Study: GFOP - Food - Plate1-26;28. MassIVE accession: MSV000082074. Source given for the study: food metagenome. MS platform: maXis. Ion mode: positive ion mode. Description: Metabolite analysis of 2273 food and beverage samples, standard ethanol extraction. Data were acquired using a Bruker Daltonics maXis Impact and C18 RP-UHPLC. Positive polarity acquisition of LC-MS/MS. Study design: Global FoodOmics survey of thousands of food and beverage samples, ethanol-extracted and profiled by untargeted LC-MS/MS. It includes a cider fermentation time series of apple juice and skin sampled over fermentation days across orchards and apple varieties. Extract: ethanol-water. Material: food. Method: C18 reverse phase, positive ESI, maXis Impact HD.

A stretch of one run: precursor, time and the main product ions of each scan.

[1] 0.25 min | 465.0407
mz <- c(381.081, 120.067, 102.056, 122.927, 382.083, 136.943, 196.962, 383.075, 166.947, 74.062)
intensity <- c(1000, 252, 160, 153, 130, 88, 77, 77, 69, 55)

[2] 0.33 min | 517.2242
mz <- c(175.108, 158.081, 176.111, 129.102)
intensity <- c(1000, 355, 100, 100)

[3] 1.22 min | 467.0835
mz <- c(153.019, 139.039, 163.040, 154.021, 135.046)
intensity <- c(1000, 185, 101, 58, 40)

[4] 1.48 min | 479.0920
mz <- c(139.040, 363.040, 261.029, 243.017, 381.049, 225.008, 345.026, 140.040, 289.069, 393.050)
intensity <- c(1000, 195, 157, 154, 152, 100, 81, 80, 59, 55)

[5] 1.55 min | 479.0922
mz <- c(139.039, 363.039, 243.016, 381.047, 261.029, 140.043, 225.007, 345.028, 393.052, 337.019)
intensity <- c(1000, 219, 148, 132, 92, 78, 77, 63, 61, 52)

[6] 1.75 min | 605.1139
mz <- c(219.028, 207.029, 357.061, 139.040, 153.019, 313.068, 279.050, 315.049, 417.076, 267.050)
intensity <- c(1000, 504, 500, 483, 462, 354, 282, 228, 166, 159)

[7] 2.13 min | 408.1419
mz <- c(241.077, 232.073, 217.070, 320.106, 204.063, 235.081, 166.045, 175.051, 287.065, 223.066)
intensity <- c(1000, 873, 776, 313, 200, 185, 151, 114, 104, 103)

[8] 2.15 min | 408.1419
mz <- c(241.077, 217.070, 232.073, 320.107, 235.080, 204.062, 166.045, 195.088, 223.067, 287.067)
intensity <- c(1000, 923, 854, 308, 245, 197, 158, 156, 115, 105)

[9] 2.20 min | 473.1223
mz <- c(315.061, 297.052, 84.960, 195.089, 279.042, 316.065, 298.053, 102.970, 283.060, 301.078)
intensity <- c(1000, 874, 397, 320, 150, 133, 89, 60, 42, 42)

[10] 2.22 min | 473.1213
mz <- c(315.062, 297.052, 84.961, 195.090, 316.065, 102.971, 279.041, 298.056, 120.979)
intensity <- c(1000, 523, 449, 189, 168, 150, 141, 57, 45)

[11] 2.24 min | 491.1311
mz <- c(269.034, 195.088, 313.022, 251.021, 163.036, 285.027, 267.022, 196.093, 287.064, 270.032)
intensity <- c(1000, 842, 291, 183, 141, 128, 126, 108, 90, 88)

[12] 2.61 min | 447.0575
mz <- c(277.033, 259.024, 303.009, 278.037, 139.038, 153.019, 275.019, 231.029, 276.027, 304.016)
intensity <- c(1000, 245, 182, 130, 127, 111, 83, 73, 55, 55)

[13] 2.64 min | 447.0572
mz <- c(277.035, 303.011, 259.023, 278.036, 127.039, 139.040, 276.030, 231.019)
intensity <- c(1000, 221, 219, 107, 80, 72, 48, 46)

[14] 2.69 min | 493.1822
mz <- c(319.081, 175.108, 158.081, 151.041, 139.039, 320.081, 129.103, 176.110, 301.073, 181.049)
intensity <- c(1000, 928, 544, 409, 208, 169, 150, 84, 84, 84)

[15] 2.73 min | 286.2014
mz <- c(286.200, 196.172, 178.157, 100.077, 195.163, 250.177, 268.179)
intensity <- c(1000, 267, 92, 86, 59, 53, 51)

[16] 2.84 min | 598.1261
mz <- c(449.088, 329.066, 139.042, 127.040, 311.054, 289.070, 287.057, 409.100, 431.077, 257.045)
intensity <- c(1000, 447, 387, 385, 367, 289, 282, 268, 261, 238)

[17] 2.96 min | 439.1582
mz <- c(439.157, 202.059, 185.043, 113.021, 139.040, 203.050, 201.039, 243.086, 277.103, 131.047)
intensity <- c(1000, 104, 72, 27, 27, 19, 18, 16, 16, 15)

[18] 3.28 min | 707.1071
mz <- c(139.038, 289.071, 345.028, 685.070, 363.040, 515.052, 497.039, 249.109, 205.051, 151.041)
intensity <- c(1000, 835, 245, 219, 205, 200, 155, 132, 130, 129)

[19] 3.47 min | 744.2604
mz <- c(250.107, 262.107, 400.139, 205.048, 570.162, 251.110, 263.111, 139.040, 177.054, 327.086)
intensity <- c(1000, 505, 204, 177, 141, 118, 102, 69, 56, 54)

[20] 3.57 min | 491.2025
mz <- c(165.055, 317.102, 175.108, 158.081, 123.044, 166.059, 318.105, 207.065, 147.045, 129.103)
intensity <- c(1000, 575, 255, 206, 139, 108, 105, 69, 64, 43)

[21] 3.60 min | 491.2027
mz <- c(165.054, 317.101, 175.107, 158.080, 318.105, 166.059, 123.045, 177.056, 129.103, 207.059)
intensity <- c(1000, 605, 419, 291, 146, 141, 105, 86, 76, 70)

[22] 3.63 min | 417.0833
mz <- c(153.018, 247.060, 229.050, 201.053, 163.039, 139.037, 191.069, 205.050, 150.030, 161.059)
intensity <- c(1000, 256, 178, 162, 124, 96, 95, 76, 75, 70)

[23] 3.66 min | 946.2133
mz <- c(139.039, 289.071, 167.034, 151.039, 473.108, 140.042)
intensity <- c(1000, 258, 248, 198, 84, 69)

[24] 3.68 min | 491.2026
mz <- c(317.101, 165.055, 139.039, 422.192, 248.129, 318.105, 175.108, 123.045, 167.034, 207.065)
intensity <- c(1000, 797, 673, 432, 192, 187, 176, 146, 135, 129)

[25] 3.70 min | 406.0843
mz <- c(303.050, 237.027, 304.055, 395.029, 219.019, 377.014, 197.116, 161.011, 203.022, 396.034)
intensity <- c(1000, 199, 170, 135, 117, 79, 66, 55, 50, 49)

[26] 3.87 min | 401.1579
mz <- c(287.055, 288.058, 379.033, 362.027, 237.025, 219.021, 401.160, 380.037, 289.063, 361.018)
intensity <- c(1000, 562, 185, 147, 125, 120, 114, 110, 93, 93)

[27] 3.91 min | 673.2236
mz <- c(165.055, 139.039, 175.108, 315.086, 177.055, 499.123, 333.096, 158.081, 167.034, 166.058)
intensity <- c(1000, 540, 532, 237, 189, 162, 160, 137, 118, 104)

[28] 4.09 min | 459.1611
mz <- c(123.044, 232.070, 139.039, 167.034, 459.161, 233.072, 234.085, 151.037, 140.042, 217.047)
intensity <- c(1000, 910, 823, 494, 309, 182, 178, 141, 66, 66)

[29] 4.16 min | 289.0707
mz <- c(139.040, 147.044, 163.040, 257.032, 119.052, 151.040, 243.016, 205.049, 230.093, 140.042)
intensity <- c(1000, 219, 217, 135, 131, 95, 69, 68, 64, 62)

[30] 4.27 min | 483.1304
mz <- c(139.039, 163.040, 147.043, 177.056, 289.068, 140.044, 192.027, 151.040, 145.029, 164.042)
intensity <- c(1000, 248, 224, 201, 128, 115, 87, 65, 51, 48)

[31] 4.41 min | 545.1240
mz <- c(147.044, 365.077, 491.108, 237.029, 219.016, 148.049, 347.065, 119.049, 383.085, 329.054)
intensity <- c(1000, 241, 230, 100, 94, 92, 88, 68, 47, 46)

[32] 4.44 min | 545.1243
mz <- c(147.045, 491.106, 365.078, 237.027, 148.048, 347.065, 195.087, 319.077, 219.018, 383.085)
intensity <- c(1000, 249, 231, 117, 114, 107, 101, 86, 84, 82)

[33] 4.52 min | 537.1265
mz <- c(147.044, 365.074, 491.107, 219.019, 237.028, 148.049, 347.066, 131.052, 255.065, 329.056)
intensity <- c(1000, 278, 183, 105, 105, 86, 78, 65, 63, 63)

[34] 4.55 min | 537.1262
mz <- c(147.044, 365.075, 148.049, 491.108, 347.064, 219.017, 119.050, 329.055, 237.030, 361.025)
intensity <- c(1000, 290, 155, 154, 152, 145, 83, 82, 75, 63)

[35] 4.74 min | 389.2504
mz <- c(389.252, 167.073, 387.275)
intensity <- c(1000, 108, 24)

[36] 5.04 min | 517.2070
mz <- c(139.039, 289.069, 151.038, 261.111, 140.041, 277.179, 290.072, 147.115)
intensity <- c(1000, 182, 121, 110, 91, 57, 47, 42)

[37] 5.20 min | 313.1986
mz <- c(313.199, 271.155, 149.061, 131.001, 272.152)
intensity <- c(1000, 153, 23, 20, 18)

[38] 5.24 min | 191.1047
mz <- c(119.051, 91.055, 138.063, 109.064, 120.061, 150.008, 141.002, 164.008, 110.071, 122.009)
intensity <- c(1000, 296, 100, 89, 65, 61, 56, 56, 43, 41)

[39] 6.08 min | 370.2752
mz <- c(343.082, 358.105, 344.087, 297.076, 325.070, 328.057, 370.277, 315.086)
intensity <- c(1000, 116, 80, 60, 56, 52, 44, 41)

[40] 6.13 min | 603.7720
mz <- c(527.094, 335.028, 279.040, 377.043, 528.094, 319.036, 389.320, 261.027, 545.104, 301.026)
intensity <- c(1000, 240, 233, 193, 191, 182, 135, 133, 119, 98)

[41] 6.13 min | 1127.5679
mz <- c(163.061, 507.384, 419.332, 489.375, 401.321, 141.019, 407.331, 159.030, 211.148, 437.341)
intensity <- c(1000, 870, 782, 715, 459, 441, 381, 365, 363, 358)

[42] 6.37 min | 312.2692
mz <- c(228.174, 312.269, 174.129, 229.179, 160.112, 242.192, 175.131, 186.129, 200.145, 172.109)
intensity <- c(1000, 998, 393, 188, 185, 114, 97, 92, 88, 83)

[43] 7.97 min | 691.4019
mz <- c(691.402, 519.292, 413.174, 184.072, 155.108, 229.142, 467.371)
intensity <- c(1000, 193, 103, 81, 58, 58, 56)

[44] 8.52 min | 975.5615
mz <- c(975.563, 975.438, 974.548)
intensity <- c(1000, 44, 31)

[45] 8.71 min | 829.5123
mz <- c(829.507, 184.075, 519.292, 551.284, 333.202)
intensity <- c(1000, 109, 60, 45, 27)

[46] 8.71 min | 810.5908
mz <- c(184.074, 810.599, 627.535, 146.982, 751.527, 605.548, 185.079, 628.537, 752.534)
intensity <- c(1000, 207, 157, 145, 131, 73, 61, 56, 51)

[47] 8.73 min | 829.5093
mz <- c(829.509, 184.075, 519.295, 551.281, 336.262, 333.206)
intensity <- c(1000, 109, 77, 49, 32, 31)

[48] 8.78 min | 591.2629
mz <- c(591.261, 532.245, 531.241, 533.253, 589.241, 534.258, 588.554, 488.252, 487.244)
intensity <- c(1000, 77, 76, 70, 66, 33, 27, 24, 23)

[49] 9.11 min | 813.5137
mz <- c(184.073, 813.514, 810.599, 146.982)
intensity <- c(1000, 568, 79, 47)

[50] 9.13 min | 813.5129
mz <- c(184.073, 813.512, 810.600, 146.982, 185.077)
intensity <- c(1000, 319, 57, 49, 49)

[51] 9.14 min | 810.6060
mz <- c(184.074, 810.600, 146.982, 751.528, 627.534, 669.622, 605.554, 185.078, 670.622, 807.582)
intensity <- c(1000, 134, 107, 86, 74, 53, 47, 46, 45, 41)

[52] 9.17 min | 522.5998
mz <- c(522.597, 381.319)
intensity <- c(1000, 42)

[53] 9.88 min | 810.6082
mz <- c(184.074, 669.619, 810.601, 670.625, 146.982, 751.528, 627.534)
intensity <- c(1000, 183, 98, 79, 69, 57, 46)

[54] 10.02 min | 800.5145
mz <- c(184.074, 800.520, 617.452, 146.983, 741.448, 797.517, 742.447, 595.474, 618.458, 798.528)
intensity <- c(1000, 438, 350, 324, 290, 176, 139, 129, 128, 98)

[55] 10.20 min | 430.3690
mz <- c(430.367, 160.074, 178.086, 135.043, 145.054, 427.340, 121.062, 146.056, 105.070, 151.074)
intensity <- c(1000, 224, 213, 154, 86, 86, 71, 64, 55, 51)

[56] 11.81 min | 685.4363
mz <- c(685.437)
intensity <- c(1000)

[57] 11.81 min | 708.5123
mz <- c(607.392, 551.330, 663.454, 495.268, 608.397, 664.457, 552.334, 496.269, 609.400, 439.205)
intensity <- c(1000, 839, 718, 586, 542, 459, 323, 210, 114, 103)

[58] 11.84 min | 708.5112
mz <- c(551.330, 607.392, 663.456, 495.268, 552.332, 664.458, 608.398, 496.270, 439.206, 665.461)
intensity <- c(1000, 932, 834, 810, 388, 376, 366, 242, 150, 113)

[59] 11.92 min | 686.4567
mz <- c(686.453, 683.440, 510.329, 452.285, 394.245, 417.244)
intensity <- c(1000, 96, 54, 48, 40, 40)

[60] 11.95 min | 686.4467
mz <- c(686.450, 671.122, 683.439)
intensity <- c(1000, 80, 70)
